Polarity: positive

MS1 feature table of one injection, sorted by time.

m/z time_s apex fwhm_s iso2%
143.962 6 2.5e1 20 -
139.966 8 1.4e1 8 -
112.964 12 1.5e1 6 -
142.964 14 1.6e1 7 -
186.959 15 2.2e1 8 -
128.954 16 4.4e1 14 -
128.958 16 4.1e1 5 -
117.939 18 1.9e1 8 -
113.966 21 5.1e1 8 -
117.939 22 2.2e1 10 -
258.879 22 1.6e1 6 -
143.964 26 3.1e1 10 -
130.969 27 4.2e1 7 -
128.955 27 3.5e1 6 -
158.000 29 1.8e1 3 -
113.969 29 5.0e1 19 -
186.956 29 2.0e1 4 -
142.963 33 1.5e1 8 -
158.006 33 1.9e1 6 -
128.957 34 3.5e1 9 -
117.939 35 2.5e1 3 -
130.970 36 4.4e1 7 -
186.956 36 2.4e1 8 -
145.937 36 2.2e1 7 -
135.949 39 1.4e1 13 -
146.166 41 6.0e1 4 -
130.023 42 3.8e1 4 -
451.878 42 5.6e1 4 -
298.928 42 4.3e1 3 -
153.039 42 2.9e1 3 -
469.886 42 2.1e1 4 -
296.930 43 8.1e1 4 -
557.817 43 8.1e1 3 -
611.843 43 7.9e1 4 -
584.850 43 7.8e1 2 -
386.899 43 7.3e1 3 -
528.849 43 6.4e1 4 -
754.797 43 6.0e1 4 -
300.893 43 5.8e1 4 -
100.032 43 5.6e1 4 -
